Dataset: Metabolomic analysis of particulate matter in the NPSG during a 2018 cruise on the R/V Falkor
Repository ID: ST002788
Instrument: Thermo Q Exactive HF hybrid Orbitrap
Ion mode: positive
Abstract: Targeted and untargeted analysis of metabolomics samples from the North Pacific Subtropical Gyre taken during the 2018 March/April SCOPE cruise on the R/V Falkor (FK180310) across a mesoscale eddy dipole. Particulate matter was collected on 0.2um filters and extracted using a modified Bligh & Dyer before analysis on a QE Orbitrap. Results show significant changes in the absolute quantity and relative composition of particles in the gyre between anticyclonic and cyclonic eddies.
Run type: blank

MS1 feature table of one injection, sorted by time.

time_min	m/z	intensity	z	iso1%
13.19	172.116	3.1e4	-	-
13.21	299.149	3.6e4	-	-
13.22	253.952	3.4e4	-	-
13.24	95.049	6.7e4	-	-
13.25	142.048	4.5e4	-	-
13.25	161.013	3.6e4	-	-
13.25	187.144	3.5e4	-	-
13.25	73.065	3.4e4	-	-
13.29	195.974	5.7e4	-	-
13.29	253.965	3.7e4	-	-
13.30	258.134	4.6e4	-	-
13.30	80.980	3.6e4	-	-
13.30	114.055	3.4e4	-	-
13.30	239.164	3.4e4	-	-
13.32	90.055	3.6e4	-	-
13.32	83.050	3.5e4	-	-
13.32	152.107	3.4e4	-	-
13.33	147.984	5.0e4	-	-
13.33	169.134	3.8e4	-	-
13.33	126.091	3.4e4	-	-
13.35	277.199	4.1e4	-	-
13.35	280.176	3.5e4	-	-
13.36	135.102	4.0e4	-	-
13.36	649.882	3.8e4	-	-
13.36	113.096	3.3e4	-	-
13.39	142.048	4.0e4	-	-
13.42	65.012	3.2e4	-	-
13.42	408.223	3.1e4	-	-
13.44	179.143	3.5e4	-	-
13.45	253.965	3.6e4	-	-
13.48	124.004	7.6e4	-	-
13.48	253.180	3.6e4	-	-
13.48	173.117	3.2e4	-	-
13.48	299.149	3.1e4	-	-
13.48	354.978	3.1e4	-	-
13.50	320.207	8.6e4	-	-
13.50	184.057	4.0e4	-	-
13.50	172.133	3.9e4	-	-
13.50	137.984	3.9e4	-	-
13.50	178.123	3.2e4	-	-
13.50	139.087	3.2e4	-	-
13.53	120.973	3.9e4	-	-
13.56	203.150	4.3e4	-	-
13.57	167.047	1.7e5	-	-
13.57	182.024	1.1e5	-	-
13.57	140.997	7.7e4	-	-
13.57	103.087	4.8e4	-	-
13.57	542.940	3.9e4	-	-
13.59	72.081	2.5e5	-	-
13.59	96.056	5.1e4	-	-
13.59	126.103	3.6e4	-	-
13.59	130.098	3.4e4	-	-
13.59	172.116	3.1e4	-	-
13.60	233.915	6.9e4	-	-
13.60	156.102	5.1e4	-	-
13.60	139.087	3.8e4	-	-
13.60	144.031	3.7e4	-	-
13.60	302.160	3.6e4	-	-
13.62	165.091	1.0e5	-	-
13.62	95.049	7.6e4	-	-
13.62	75.100	6.4e4	-	-
13.62	234.185	5.8e4	-	-
13.62	202.180	4.6e4	-	-
13.62	218.003	4.1e4	-	-
13.62	266.160	3.8e4	-	-
13.63	114.956	1.9e5	-	-
13.63	125.020	1.7e5	-	-
13.63	224.037	1.1e5	-	-
13.63	332.207	3.7e4	-	-
13.63	117.989	3.6e4	-	-
13.63	165.127	3.3e4	-	-
13.63	135.066	3.1e4	-	-
13.65	122.689	4.1e4	-	-
13.65	290.196	3.9e4	-	-
13.65	163.112	3.6e4	-	-
13.65	98.069	3.6e4	-	-
13.65	353.981	3.5e4	-	-
13.66	369.050	8.7e4	-	-
13.66	228.232	4.3e4	-	-
13.66	136.076	3.3e4	-	-
13.66	338.217	3.3e4	-	-
13.66	228.019	3.1e4	-	-
13.68	143.030	2.3e5	-	-
13.68	352.196	3.6e4	-	-
13.68	320.170	3.6e4	-	-
13.68	145.028	3.3e4	-	-
13.68	153.077	3.3e4	-	-
13.69	141.091	1.6e5	-	-
13.69	132.966	9.6e4	-	-
13.69	80.980	4.6e4	-	-
13.69	232.191	3.4e4	-	-
13.69	246.134	3.2e4	-	-
13.71	112.087	3.9e4	-	-
13.71	112.084	3.6e4	-	-
13.71	114.055	3.5e4	-	-
13.73	83.018	8.6e4	-	-
13.73	183.138	5.5e4	-	-
13.73	140.082	5.2e4	-	-
13.73	212.074	4.3e4	-	-
13.73	153.127	3.4e4	-	-
13.74	109.065	2.6e5	-	-
13.74	134.999	7.2e4	-	-
13.74	105.066	3.1e4	-	-
13.76	116.988	1.0e5	-	-
13.76	83.039	5.8e4	-	-
13.77	123.117	1.1e5	-	-
13.79	224.979	2.8e5	-	-
13.79	269.035	9.4e4	-	-
13.79	286.967	6.9e4	-	-
13.79	336.326	6.9e4	-	-
13.79	301.165	4.7e4	-	-
13.79	392.287	4.6e4	-	-
13.79	261.133	3.8e4	-	-
13.79	143.107	3.5e4	-	-
13.80	276.196	2.6e5	-	-
13.80	258.955	1.9e5	-	-
13.80	91.055	1.7e5	-	-
13.80	194.085	1.2e5	-	-
13.80	199.097	1.0e5	-	-
13.80	93.070	9.3e4	-	-
13.80	95.049	8.3e4	-	-
13.80	215.164	8.0e4	-	-
13.80	350.964	7.1e4	-	-
13.80	197.154	6.6e4	-	-
13.80	131.070	5.2e4	-	-
13.80	199.133	5.0e4	-	-
13.80	306.975	4.3e4	-	-
13.80	251.128	4.1e4	-	-
13.82	183.102	2.8e5	-	-
13.82	239.139	2.3e5	-	-
13.82	125.096	1.5e5	-	-
13.82	101.060	1.5e5	-	-
13.82	197.117	1.2e5	-	-
13.82	283.282	1.1e5	-	-
13.82	243.123	9.8e4	-	-
13.82	241.143	8.4e4	-	-
13.82	253.143	7.5e4	-	-
13.82	130.159	7.3e4	-	-
13.82	223.133	5.9e4	-	-
13.82	228.232	5.3e4	-	-
13.82	161.096	5.3e4	-	-
13.82	241.107	5.1e4	-	-
13.82	245.138	4.6e4	-	-
13.82	299.930	4.4e4	-	-
13.82	341.196	4.0e4	-	-
13.82	273.133	3.9e4	-	-
13.82	127.112	3.8e4	-	-
13.82	219.174	3.6e4	-	-
13.82	244.191	3.6e4	-	-
13.83	163.968	6.6e4	-	-
13.83	284.295	6.2e4	-	-
13.83	341.945	4.3e4	-	-
13.86	292.014	2.5e5	-	-
13.86	139.075	2.4e5	-	-
13.86	461.928	1.4e5	-	-
13.86	205.001	1.3e5	-	-
13.86	177.127	5.1e4	-	-
13.86	279.159	4.9e4	-	-
13.86	311.185	4.1e4	-	-
13.86	152.107	3.7e4	-	-
13.88	470.883	2.5e5	-	-
13.88	213.098	1.5e5	-	-
13.88	246.028	1.3e5	-	-
13.88	193.122	9.3e4	-	-
13.88	95.049	8.8e4	-	-
13.88	342.942	6.2e4	-	-
13.88	267.159	5.9e4	-	-
13.88	381.971	5.6e4	-	-
13.88	121.065	4.5e4	-	-
13.88	228.069	4.2e4	-	-
13.89	811.907	2.0e5	-	-
13.89	436.879	1.5e5	-	-
13.89	241.003	1.4e5	-	-
13.89	220.024	1.4e5	-	-
13.89	290.160	1.2e5	-	-
13.89	368.958	1.0e5	-	-
13.89	354.924	1.0e5	-	-
13.89	551.873	8.4e4	-	-
13.89	163.075	6.4e4	-	-
13.89	137.060	4.6e4	-	-
13.89	166.098	4.3e4	-	-
13.91	171.102	1.7e5	-	-
13.91	701.859	5.0e4	-	-
13.94	125.060	1.4e5	-	-
13.94	266.977	7.9e4	-	-
13.94	112.051	4.6e4	-	-
13.94	340.348	4.0e4	-	-
13.94	130.967	3.8e4	-	-
13.95	139.112	1.1e5	-	-
13.95	253.965	1.0e5	-	-
13.95	247.025	8.5e4	-	-
13.95	424.895	6.7e4	-	-
13.95	177.055	6.5e4	-	-
13.95	136.022	6.3e4	-	-
13.95	296.935	5.4e4	-	-
13.95	153.127	4.8e4	-	-
13.95	177.091	4.1e4	-	-
13.95	150.091	3.9e4	-	-
13.97	711.891	2.9e5	-	-
13.97	296.972	2.4e5	-	-
13.97	407.936	2.4e5	-	-
13.97	510.846	2.2e5	1	21
13.97	568.836	1.9e5	1	31
13.97	700.859	1.6e5	-	-
13.97	91.543	1.5e5	-	-
13.97	232.991	1.5e5	-	-
13.97	254.961	1.5e5	-	-
13.97	460.983	1.4e5	-	-
13.97	310.952	1.4e5	-	-
13.97	650.500	1.4e5	1	63
13.97	270.975	1.3e5	-	-
13.97	513.893	1.1e5	-	-
13.97	395.950	1.1e5	-	-
13.97	766.493	1.1e5	-	-
13.97	134.027	1.1e5	-	-
13.97	464.877	1.1e5	-	-
13.97	815.853	1.0e5	-	-
13.97	535.895	9.0e4	-	-
13.97	713.888	8.9e4	-	-
13.97	685.827	8.5e4	-	-
13.97	563.893	8.2e4	-	-
13.97	817.849	7.1e4	-	-
13.97	512.878	6.6e4	-	-
13.97	816.948	6.6e4	-	-
13.97	535.506	6.3e4	-	-
13.97	716.834	5.0e4	-	-
13.97	657.829	4.8e4	-	-
13.97	487.894	4.8e4	-	-
13.97	701.955	4.0e4	-	-
13.97	376.233	3.8e4	-	-
13.98	699.907	2.1e5	-	-
13.98	575.977	1.8e5	-	-
13.98	369.955	1.8e5	-	-
13.98	111.039	1.7e5	-	-
13.98	103.051	1.5e5	-	-
13.98	598.893	1.3e5	-	-
13.98	512.897	8.0e4	-	-
13.98	235.950	8.0e4	-	-
13.98	345.989	6.9e4	-	-
13.98	597.959	6.5e4	-	-
13.98	253.949	6.4e4	-	-
13.98	626.889	5.6e4	-	-
13.98	579.871	5.2e4	-	-
13.98	83.018	3.7e4	-	-
14.00	365.011	2.7e5	-	-
14.00	153.091	1.8e5	-	-
14.00	294.938	1.7e5	-	-
14.00	483.899	1.6e5	-	-
14.00	197.992	1.6e5	-	-
14.00	585.861	1.4e5	1	38
14.00	135.032	1.3e5	-	-
14.00	178.997	1.1e5	-	-
14.00	250.026	1.0e5	-	-
14.00	678.886	8.4e4	-	-
14.00	122.547	8.0e4	-	-
14.00	185.117	7.7e4	-	-
14.00	880.487	7.2e4	-	-
14.00	705.800	6.9e4	-	-
14.00	798.823	6.6e4	-	-
14.00	353.055	6.5e4	-	-
14.00	396.901	5.3e4	-	-
14.00	212.128	5.1e4	-	-
14.00	702.953	4.9e4	-	-
14.00	379.875	3.9e4	-	-
14.01	73.532	2.1e5	-	-
14.01	396.914	1.6e5	-	-
14.01	609.862	1.5e5	1	37
14.01	765.494	1.4e5	-	-
14.01	570.833	1.3e5	-	-
14.01	584.813	1.1e5	-	-
14.01	826.885	1.1e5	-	-
14.01	249.020	1.1e5	-	-
14.01	269.926	1.1e5	-	-
14.01	279.961	9.1e4	-	-
14.01	181.979	8.0e4	-	-
14.01	167.070	7.6e4	-	-
14.01	374.932	6.2e4	-	-
14.01	759.453	4.8e4	-	-
14.01	192.138	4.6e4	-	-
14.01	163.112	4.4e4	-	-
14.03	511.895	2.5e5	-	-
14.03	252.976	2.2e5	-	-
14.03	584.913	2.0e5	-	-
14.03	683.830	1.3e5	-	-
14.03	498.862	1.1e5	-	-
14.03	625.840	9.5e4	-	-
14.03	702.854	9.2e4	-	-
14.03	699.808	8.7e4	-	-
14.03	239.128	8.4e4	-	-
14.03	472.879	8.4e4	-	-
14.03	256.263	8.3e4	-	-
14.03	260.149	7.8e4	-	-
14.03	266.007	4.5e4	-	-
14.03	335.964	4.4e4	-	-
14.04	134.025	9.8e4	-	-
14.04	251.916	8.0e4	-	-
14.04	655.832	6.3e4	-	-
14.04	482.965	6.2e4	-	-
14.04	409.932	4.2e4	-	-
14.06	364.014	7.3e4	-	-
14.06	166.098	5.0e4	-	-
14.06	167.154	3.6e4	-	-
14.07	318.992	3.0e5	-	-
14.07	421.902	2.8e5	-	-
14.07	295.976	1.6e5	-	-
14.07	512.843	8.0e4	-	-
14.07	169.122	7.5e4	-	-
14.07	219.174	4.8e4	-	-
14.07	136.112	4.8e4	-	-
14.09	477.905	8.4e4	-	-
14.09	95.546	7.0e4	-	-
14.09	93.041	4.5e4	-	-
14.10	261.997	6.7e4	-	-
14.10	199.133	4.1e4	-	-
14.10	115.087	3.8e4	-	-
14.12	322.946	9.9e4	-	-
14.12	219.978	7.7e4	-	-
14.12	379.875	4.2e4	-	-
14.13	280.958	9.5e4	-	-
14.13	222.967	5.2e4	-	-
14.15	278.968	7.5e4	-	-
14.15	261.005	7.5e4	-	-
14.15	182.045	5.3e4	-	-
14.15	152.082	3.8e4	-	-
14.16	322.934	1.1e5	-	-
14.16	283.154	5.1e4	-	-
14.16	229.107	4.3e4	-	-
14.18	264.013	6.7e4	-	-
14.18	147.984	4.7e4	-	-
14.19	195.959	2.1e5	-	-
14.19	365.957	7.2e4	-	-
14.19	199.181	4.5e4	-	-
14.19	227.315	4.3e4	-	-
14.19	153.127	3.9e4	-	-
14.21	340.944	1.4e5	-	-
14.21	225.112	8.8e4	-	-
14.21	213.112	8.2e4	-	-
14.21	223.012	5.4e4	-	-
14.21	173.081	5.3e4	-	-
14.21	150.091	4.6e4	-	-
14.21	180.102	4.0e4	-	-
14.22	177.948	2.7e5	-	-
14.22	385.935	1.2e5	-	-
14.22	181.086	9.3e4	-	-
14.22	205.994	7.4e4	-	-
14.22	257.138	6.1e4	-	-
14.22	274.165	5.0e4	-	-
14.22	299.149	5.0e4	-	-
14.22	136.076	4.1e4	-	-
14.24	386.931	1.6e5	-	-
14.24	251.985	1.3e5	-	-
14.24	379.938	8.6e4	-	-
14.24	95.049	8.0e4	-	-
14.24	336.326	5.9e4	-	-
14.24	255.159	5.7e4	-	-
14.24	161.096	5.4e4	-	-
14.24	165.113	5.0e4	-	-
14.24	128.071	4.4e4	-	-
14.24	340.348	3.9e4	-	-
14.25	145.986	9.9e4	-	-
14.25	281.920	8.7e4	-	-
14.25	229.143	7.7e4	-	-
14.25	135.080	6.3e4	-	-
14.25	285.169	5.2e4	-	-
14.25	172.133	3.7e4	-	-
14.25	241.155	3.5e4	-	-
14.25	213.969	3.2e4	-	-
14.27	137.096	2.0e5	-	-
14.27	363.960	1.9e5	-	-
14.27	338.911	6.0e4	-	-
14.27	115.123	5.9e4	-	-
14.27	237.148	5.8e4	-	-
14.27	228.232	5.2e4	-	-
14.28	235.938	6.7e4	-	-
14.28	226.180	6.6e4	-	-
14.28	84.045	4.1e4	-	-
14.30	227.128	2.5e5	-	-
14.30	220.970	9.8e4	-	-
14.30	255.123	7.4e4	-	-
14.30	271.154	5.6e4	-	-
14.30	341.945	5.3e4	-	-
14.30	172.097	4.4e4	-	-
14.30	209.154	4.2e4	-	-
14.30	463.925	3.2e4	-	-
14.31	279.159	4.3e4	-	-
14.31	273.133	3.8e4	-	-
14.33	364.961	6.8e4	-	-
14.33	299.930	4.2e4	-	-
14.33	222.149	3.8e4	-	-
14.34	99.044	1.9e5	-	-
14.37	105.070	8.8e4	-	-
14.37	156.102	4.7e4	-	-
14.37	113.096	3.9e4	-	-
14.39	95.049	7.3e4	-	-
14.39	400.912	7.0e4	-	-
14.39	241.107	4.9e4	-	-
14.39	228.123	4.8e4	-	-
14.39	227.314	4.0e4	-	-
14.39	137.060	3.6e4	-	-
14.39	152.107	3.6e4	-	-
